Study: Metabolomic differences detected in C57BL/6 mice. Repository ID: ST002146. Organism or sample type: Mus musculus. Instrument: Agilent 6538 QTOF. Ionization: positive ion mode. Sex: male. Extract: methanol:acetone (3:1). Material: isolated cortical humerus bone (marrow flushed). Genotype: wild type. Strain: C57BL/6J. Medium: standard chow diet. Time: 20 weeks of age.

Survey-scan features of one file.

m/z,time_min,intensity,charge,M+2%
632.336,5.18,2.6e3,-,-
497.261,5.18,2.6e3,-,-
561.305,5.18,2.2e3,-,-
314.175,5.18,1.8e3,-,-
260.190,5.20,8.6e3,-,-
547.279,5.20,7.0e3,-,-
322.184,5.20,6.4e3,-,-
222.143,5.20,6.4e3,-,-
563.251,5.20,6.0e3,-,-
147.087,5.20,5.7e3,-,-
430.295,5.20,4.9e3,-,-
258.141,5.20,4.3e3,-,-
543.308,5.20,3.6e3,-,-
549.258,5.20,3.4e3,-,-
878.430,5.20,3.1e3,-,-
460.307,5.20,3.0e3,-,-
105.107,5.20,2.7e3,-,-
294.174,5.20,2.7e3,-,-
363.978,5.20,2.6e3,-,-
326.028,5.20,2.2e3,-,-
858.515,5.20,2.1e3,-,-
729.345,5.20,1.9e3,-,-
684.431,5.22,9.5e3,1,-
332.034,5.22,8.6e3,-,-
361.177,5.22,5.7e3,-,-
836.531,5.22,5.7e3,1,-
112.895,5.22,5.2e3,-,-
416.278,5.22,4.7e3,-,-
265.105,5.22,4.7e3,-,-
862.452,5.22,4.6e3,1,-
217.103,5.22,4.1e3,-,-
269.157,5.22,3.9e3,-,-
618.317,5.22,3.8e3,-,-
868.544,5.22,3.5e3,1,-
305.154,5.22,3.4e3,-,-
494.257,5.22,3.4e3,-,-
385.246,5.22,3.1e3,-,-
584.369,5.22,3.0e3,-,-
551.314,5.22,2.7e3,-,-
665.350,5.22,2.5e3,-,-
482.299,5.22,2.5e3,-,-
518.302,5.22,2.3e3,-,-
283.096,5.22,2.2e3,-,-
279.008,5.22,1.8e3,-,-
759.393,5.22,1.8e3,-,-
488.229,5.25,9.4e3,1,-
348.007,5.25,8.7e3,-,-
474.283,5.25,8.3e3,-,-
191.134,5.25,5.2e3,-,-
126.124,5.25,4.9e3,-,-
554.282,5.25,4.2e3,-,-
496.261,5.25,3.4e3,-,-
604.301,5.25,3.0e3,-,-
876.487,5.25,2.3e3,-,-
580.256,5.27,9.4e3,1,-
150.012,5.27,9.1e3,-,-
299.278,5.27,3.5e3,-,-
519.245,5.27,3.4e3,-,-
442.273,5.27,3.3e3,-,-
501.302,5.27,3.3e3,-,-
559.279,5.27,3.0e3,-,-
236.996,5.27,2.6e3,-,-
899.523,5.27,2.6e3,-,-
453.164,5.27,2.5e3,-,-
114.891,5.27,2.4e3,-,-
341.023,5.27,2.3e3,-,-
629.305,5.27,2.1e3,-,-
808.503,5.27,2.0e3,-,-
726.398,5.27,1.7e3,-,-
381.243,5.29,6.8e3,-,-
409.276,5.29,4.8e3,-,-
588.301,5.29,4.2e3,-,-
246.174,5.29,4.1e3,-,-
165.985,5.29,4.1e3,-,-
393.302,5.29,3.5e3,-,-
282.043,5.29,3.5e3,-,-
764.443,5.29,3.2e3,2,-
620.290,5.29,3.1e3,-,-
247.015,5.29,3.1e3,-,-
197.939,5.29,3.0e3,-,-
215.961,5.29,2.9e3,-,-
302.239,5.29,2.8e3,-,-
812.533,5.29,2.7e3,1,-
244.159,5.29,2.3e3,-,-
272.190,5.29,2.1e3,-,-
400.250,5.29,1.8e3,-,-
316.980,5.29,1.6e3,-,-
577.303,5.31,4.7e3,-,-
628.293,5.31,4.6e3,-,-
199.985,5.31,4.2e3,-,-
178.006,5.31,3.8e3,-,-
644.329,5.31,3.6e3,-,-
598.365,5.31,2.8e3,-,-
278.004,5.31,2.8e3,-,-
107.070,5.31,2.5e3,-,-
268.998,5.31,2.3e3,-,-
307.028,5.31,1.8e3,-,-
255.143,5.31,1.8e3,-,-
401.197,5.31,1.7e3,-,-
187.102,5.31,1.4e3,-,-
109.073,5.34,4.4e3,-,-
209.958,5.34,4.1e3,-,-
311.027,5.34,2.5e3,-,-
788.534,5.34,2.4e3,-,-
301.122,5.34,2.4e3,-,-
335.993,5.34,1.9e3,-,-
590.285,5.36,7.3e3,-,-
343.287,5.36,7.1e3,-,-
893.460,5.36,6.9e3,1,26
207.962,5.36,5.9e3,-,-
176.007,5.36,5.0e3,-,-
309.030,5.36,4.8e3,-,-
318.052,5.36,4.8e3,-,-
604.292,5.36,4.3e3,1,-
103.127,5.36,3.7e3,-,-
606.312,5.36,3.7e3,-,-
630.317,5.36,3.3e3,-,-
582.344,5.36,2.7e3,-,-
262.027,5.36,2.6e3,-,-
862.538,5.36,2.0e3,-,-
388.249,5.36,2.0e3,-,-
461.778,5.36,1.9e3,-,-
382.249,5.36,1.9e3,-,-
252.053,5.36,1.9e3,-,-
149.115,5.36,1.9e3,-,-
609.330,5.36,1.4e3,-,-
113.105,5.36,1.4e3,-,-
476.193,5.38,7.7e3,1,-
298.040,5.38,7.6e3,-,-
111.940,5.38,6.2e3,-,-
597.362,5.38,4.9e3,-,-
454.209,5.38,4.6e3,-,-
447.761,5.38,3.6e3,-,-
492.164,5.38,3.2e3,-,-
630.308,5.38,3.0e3,-,-
872.531,5.38,2.5e3,-,-
355.036,5.38,2.3e3,-,-
356.007,5.38,2.0e3,-,-
900.562,5.38,1.7e3,-,-
568.297,5.38,1.6e3,-,-
413.968,5.38,1.4e3,-,-
340.034,5.41,5.6e3,-,-
113.935,5.41,3.1e3,-,-
196.070,5.41,2.9e3,-,-
342.032,5.41,2.5e3,-,-
386.237,5.41,2.5e3,-,-
439.251,5.41,1.9e3,-,-
209.006,5.41,1.6e3,-,-
316.052,5.41,1.4e3,-,-
148.110,5.43,6.4e3,-,-
182.052,5.43,3.9e3,-,-
222.984,5.43,3.2e3,-,-
475.321,5.43,3.2e3,-,-
192.995,5.43,2.8e3,-,-
181.939,5.43,2.6e3,-,-
417.045,5.43,1.9e3,-,-
240.047,5.43,1.8e3,-,-
146.115,5.43,1.8e3,-,-
349.989,5.43,1.6e3,-,-
428.997,5.43,1.6e3,-,-
182.958,5.43,1.5e3,-,-
271.158,5.43,1.4e3,-,-
382.052,5.43,1.3e3,-,-
126.961,5.45,8.5e3,-,-
180.095,5.45,6.3e3,1,-
159.003,5.45,6.0e3,-,-
538.301,5.45,1.7e3,-,-
489.151,5.45,1.4e3,-,-
265.105,5.45,1.3e3,-,-
145.103,5.47,9.5e3,-,-
359.084,5.47,5.7e3,-,-
101.068,5.47,3.5e3,-,-
277.112,5.47,2.6e3,-,-
387.016,5.47,2.6e3,-,-
305.148,5.47,2.5e3,-,-
729.345,5.47,1.6e3,-,-
120.907,5.50,9.1e3,-,-
169.055,5.50,7.8e3,-,-
371.038,5.50,7.1e3,1,48
349.059,5.50,5.8e3,-,-
527.136,5.50,3.2e3,-,-
238.965,5.50,2.9e3,-,-
161.000,5.50,2.8e3,-,-
357.025,5.50,2.7e3,-,-
351.057,5.50,2.4e3,-,-
539.092,5.50,2.1e3,-,-
335.044,5.50,2.0e3,-,-
545.279,5.50,2.0e3,-,-
320.905,5.50,1.6e3,-,-
333.042,5.50,1.6e3,-,-
186.105,5.50,1.4e3,-,-
177.019,5.52,8.4e3,-,-
147.075,5.52,6.7e3,-,-
238.970,5.52,3.4e3,-,-
347.061,5.52,2.4e3,-,-
375.062,5.52,2.0e3,-,-
240.963,5.52,1.9e3,-,-
318.908,5.52,1.9e3,-,-
430.995,5.52,1.6e3,-,-
294.102,5.52,1.2e3,-,-
260.948,5.54,5.6e3,-,-
259.147,5.54,3.2e3,-,-
213.154,5.54,3.2e3,-,-
369.045,5.54,2.8e3,-,-
236.969,5.54,2.7e3,-,-
460.277,5.54,2.7e3,-,-
275.193,5.54,2.7e3,-,-
308.114,5.54,2.2e3,-,-
345.068,5.54,1.8e3,-,-
258.952,5.54,1.6e3,-,-
323.189,5.54,1.5e3,-,-
597.047,5.54,1.4e3,-,-
464.308,5.56,7.0e3,1,-
466.326,5.56,5.5e3,1,-
182.056,5.56,3.5e3,-,-
565.242,5.56,1.6e3,-,-
221.941,5.56,1.6e3,-,-
385.267,5.59,6.5e3,1,-
462.294,5.59,3.3e3,1,-
469.772,5.59,3.2e3,2,-
550.277,5.59,2.9e3,-,-
262.946,5.59,2.9e3,-,-
239.148,5.59,1.5e3,-,-
1051.563,5.59,1.3e3,-,-
334.879,5.59,1.2e3,-,-
937.487,5.61,4.2e3,1,34
460.270,5.61,3.6e3,-,-
483.790,5.61,2.6e3,-,-
461.263,5.61,2.1e3,-,-
582.311,5.61,1.8e3,-,-
198.121,5.61,1.8e3,-,-
176.141,5.61,1.7e3,-,-
112.050,5.63,5.0e3,-,-
530.319,5.63,4.1e3,1,-
157.040,5.63,3.6e3,-,-
361.269,5.63,2.5e3,-,-
341.299,5.63,1.9e3,-,-
509.276,5.63,1.8e3,-,-
135.102,5.63,1.4e3,-,-
784.476,5.63,1.4e3,-,-
944.586,5.63,1.3e3,-,-
520.275,5.63,1.3e3,-,-
235.163,5.66,8.6e3,-,-
564.242,5.66,4.1e3,-,-
586.220,5.66,2.8e3,-,-
508.272,5.66,2.7e3,-,-
616.182,5.66,1.8e3,-,-
209.978,5.66,1.4e3,-,-
522.253,5.66,1.4e3,-,-
916.560,5.66,1.4e3,-,-
176.025,5.66,1.3e3,-,-
549.274,5.68,8.0e3,-,-
570.247,5.68,7.6e3,1,-
273.115,5.68,4.2e3,-,-
525.277,5.68,2.4e3,-,-
688.330,5.68,2.0e3,-,-
337.270,5.68,1.6e3,-,-
1221.976,5.68,1.4e3,-,-
110.912,5.68,1.4e3,-,-
161.101,5.68,1.3e3,-,-
524.265,5.70,6.7e3,-,-
240.095,5.70,4.5e3,-,-
546.246,5.70,2.0e3,-,-
506.314,5.70,1.6e3,-,-
1521.953,5.70,1.3e3,-,-
500.267,5.72,4.3e3,1,-
313.269,5.72,2.5e3,-,-
134.928,5.72,1.4e3,-,-
538.229,5.72,1.3e3,-,-
166.128,5.77,6.7e3,-,-
476.269,5.77,5.0e3,1,-
452.269,5.77,2.1e3,-,-
135.098,5.77,2.0e3,-,-
567.294,5.77,1.7e3,-,-
498.254,5.79,1.9e3,-,-
114.891,5.79,1.8e3,-,-
247.010,5.81,2.0e3,-,-
347.164,5.81,1.8e3,-,-
223.046,5.81,1.4e3,-,-
933.536,5.81,1.2e3,-,-
206.020,5.84,8.1e3,-,-
627.526,5.84,5.4e3,1,-
510.234,5.84,1.8e3,-,-
211.993,5.84,1.8e3,-,-
466.326,5.84,1.7e3,-,-
178.006,5.84,1.4e3,-,-
185.953,5.84,1.3e3,-,-
965.539,5.86,5.5e3,1,20
126.961,5.86,5.2e3,-,-
491.786,5.86,4.2e3,2,-
909.534,5.86,3.8e3,1,-
505.805,5.86,3.8e3,2,-
981.510,5.86,2.7e3,1,-
146.093,5.86,2.3e3,-,-
164.024,5.86,1.5e3,-,-
162.123,5.88,4.6e3,-,-
228.002,5.88,3.4e3,-,-
900.542,5.88,2.0e3,1,-
887.555,5.88,1.9e3,1,-
227.000,5.88,1.9e3,-,-
495.766,5.88,1.6e3,-,-
885.533,5.88,1.4e3,-,-
440.308,5.90,2.2e3,-,-
240.235,5.90,1.7e3,-,-
260.190,5.90,1.3e3,-,-
296.289,5.90,1.2e3,-,-
266.051,5.93,7.2e3,-,-
854.560,5.93,7.1e3,1,-
449.138,5.93,5.2e3,-,-
107.965,5.93,1.6e3,-,-
180.100,5.93,1.4e3,-,-
507.261,5.93,1.2e3,-,-
288.032,5.95,8.8e3,1,-
139.100,5.95,7.9e3,-,-
198.081,5.95,7.1e3,-,-
449.146,5.95,5.1e3,1,-
790.566,5.95,4.8e3,1,-
236.038,5.95,4.5e3,-,-
325.990,5.95,3.8e3,-,-
471.122,5.95,3.3e3,-,-
848.366,5.95,3.0e3,1,-
826.381,5.95,2.7e3,-,-
304.141,5.95,1.8e3,-,-
393.081,5.95,1.2e3,-,-
852.541,5.97,7.6e3,1,-
856.572,5.97,6.3e3,1,27
348.130,5.97,2.2e3,-,-
210.109,5.97,1.9e3,-,-
370.114,5.97,1.7e3,-,-
453.164,5.97,1.6e3,-,-
218.041,5.97,1.4e3,-,-
311.014,5.97,1.3e3,-,-
914.521,5.97,1.3e3,-,-
323.965,5.97,1.2e3,-,-
818.591,6.00,2.4e3,-,-
826.521,6.00,2.3e3,-,-
489.113,6.00,2.2e3,-,-
321.971,6.00,2.2e3,-,-
395.097,6.00,2.0e3,-,-
868.513,6.00,1.8e3,-,-
589.305,6.00,1.6e3,-,-
986.468,6.00,1.3e3,-,-
915.528,6.00,1.2e3,-,-
844.517,6.02,4.3e3,1,-
495.123,6.02,3.8e3,-,-
886.499,6.02,3.8e3,1,72
802.522,6.02,2.3e3,-,-
502.323,6.02,2.1e3,-,-
896.461,6.02,1.9e3,1,-
383.161,6.02,1.9e3,-,-
947.485,6.02,1.4e3,-,-
870.538,6.02,1.4e3,-,-
890.520,6.02,1.4e3,-,-
840.565,6.02,1.3e3,-,-
944.460,6.02,1.2e3,-,-
792.582,6.04,5.3e3,1,99
176.099,6.04,3.6e3,-,-
479.325,6.04,3.4e3,-,-
430.742,6.04,3.3e3,2,-
217.097,6.04,3.0e3,-,-
431.746,6.04,2.7e3,-,-
898.457,6.04,2.5e3,-,-
902.470,6.04,1.6e3,-,-
531.264,6.04,1.5e3,-,-
816.573,6.04,1.5e3,-,-
349.930,6.04,1.3e3,-,-
925.508,6.04,1.2e3,-,-
768.583,6.06,8.4e3,1,53
778.526,6.06,5.2e3,1,-
504.336,6.06,2.1e3,-,-
802.531,6.06,1.9e3,-,-
506.353,6.06,1.6e3,-,-
1025.539,6.06,1.5e3,-,-
862.500,6.06,1.4e3,-,-
884.519,6.06,1.3e3,-,-
532.259,6.06,1.2e3,-,-
513.799,6.09,6.2e3,2,-
452.158,6.09,5.7e3,-,-
1009.565,6.09,5.0e3,1,-
527.815,6.09,3.9e3,2,-
822.556,6.09,3.6e3,1,-
106.062,6.09,2.4e3,-,-
335.165,6.09,2.4e3,-,-
101.114,6.09,2.3e3,-,-
505.789,6.09,1.7e3,-,-
505.289,6.09,1.7e3,-,-
872.452,6.09,1.4e3,-,-
226.152,6.11,3.2e3,-,-
186.105,6.11,2.9e3,-,-
319.971,6.11,2.4e3,-,-
164.139,6.11,1.9e3,-,-
842.517,6.11,1.7e3,1,-
860.531,6.11,1.7e3,1,-
546.100,6.11,1.2e3,-,-
754.523,6.13,4.2e3,-,-
772.609,6.13,3.6e3,-,-
406.740,6.13,3.1e3,-,-
226.158,6.13,2.8e3,-,-
407.744,6.13,2.6e3,-,-
836.532,6.13,2.4e3,1,-
